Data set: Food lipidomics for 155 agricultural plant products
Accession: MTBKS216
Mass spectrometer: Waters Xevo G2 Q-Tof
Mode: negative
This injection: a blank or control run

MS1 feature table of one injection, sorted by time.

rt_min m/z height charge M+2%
10.77 670.453 1.2e2 - -
10.77 146.882 1.1e2 - -
10.78 146.966 4.8e2 - -
10.78 119.945 1.9e2 - -
10.79 195.815 3.5e2 - -
10.79 758.465 1.5e2 - -
10.80 110.027 2.6e2 - -
10.80 485.287 2.2e2 - -
10.80 174.959 2.0e2 - -
10.81 669.445 3.3e2 - -
10.81 123.055 2.6e2 - -
10.81 182.842 2.3e2 - -
10.81 120.055 1.5e2 - -
10.81 138.018 1.1e2 - -
10.82 672.491 2.1e2 - -
10.82 136.052 2.3e2 - -
10.82 146.879 1.6e2 - -
10.83 199.809 2.9e2 - -
10.83 318.722 2.6e2 - -
10.83 324.965 1.3e2 - -
10.83 137.009 2.9e2 - -
10.83 160.843 2.0e2 - -
10.84 671.459 5.0e2 - -
10.84 142.882 3.4e2 - -
10.84 669.462 2.6e2 - -
10.84 494.103 2.0e2 - -
10.84 318.715 1.2e2 - -
10.85 146.968 3.1e2 - -
10.85 187.943 1.9e2 - -
10.85 119.947 1.2e2 - -
10.85 162.842 2.0e2 - -
10.86 134.037 1.8e2 - -
10.86 286.753 1.8e2 - -
10.86 139.005 1.7e2 - -
10.86 231.933 1.7e2 - -
10.87 669.443 3.6e2 - -
10.87 672.483 2.6e2 - -
10.88 113.002 1.6e2 - -
10.88 199.807 3.0e2 - -
10.88 121.031 1.2e2 - -
10.89 695.453 1.7e2 - -
10.89 197.804 4.9e2 - -
10.90 162.837 3.3e2 - -
10.90 124.053 2.5e2 - -
10.90 318.718 1.7e2 - -
10.91 195.809 4.9e2 - -
10.91 139.010 2.5e2 - -
10.91 261.894 1.8e2 - -
10.91 146.965 3.1e2 - -
10.91 670.458 2.6e2 - -
10.91 144.884 4.2e2 - -
10.91 138.019 2.4e2 - -
10.91 182.833 2.4e2 - -
10.91 160.842 1.7e2 - -
10.92 199.803 2.5e2 - -
10.92 324.711 2.5e2 - -
10.92 119.945 1.8e2 - -
10.92 486.279 2.0e2 - -
10.93 187.940 2.2e2 - -
10.93 122.033 1.4e2 - -
10.94 695.473 4.1e2 - -
10.94 485.283 1.9e2 - -
10.94 694.457 1.2e2 - -
10.94 284.916 2.9e2 - -
10.94 492.110 2.0e2 - -
10.95 693.444 1.9e2 - -
10.95 257.818 1.7e2 - -
10.95 430.626 1.4e2 - -
10.95 216.910 4.7e2 - -
10.97 106.042 2.1e2 - -
10.97 136.051 1.6e2 - -
10.97 199.803 3.2e2 - -
10.97 695.472 1.8e2 - -
10.98 226.897 2.2e2 - -
10.98 150.066 1.3e2 - -
10.99 182.836 2.7e2 - -
10.99 231.929 1.7e2 - -
10.99 485.283 3.5e2 - -
11.00 195.812 3.4e2 - -
11.00 127.052 2.8e2 - -
11.00 119.943 1.4e2 - -
11.00 136.053 1.1e2 - -
11.01 695.462 3.3e2 - -
11.01 160.844 2.1e2 - -
11.01 128.034 2.9e2 - -
11.01 110.030 1.2e2 - -
11.02 187.941 2.0e2 - -
11.02 146.881 1.6e2 - -
11.03 322.715 4.2e2 - -
11.03 139.012 3.7e2 - -
11.04 219.847 3.5e2 - -
11.04 695.479 4.7e2 - -
11.04 119.947 2.1e2 - -
11.04 123.060 2.1e2 - -
11.04 106.044 1.6e2 - -
11.05 693.448 2.3e2 - -
11.06 201.954 4.0e2 - -
11.06 142.882 3.5e2 - -
11.06 697.484 1.5e2 - -
11.06 106.038 2.4e2 - -
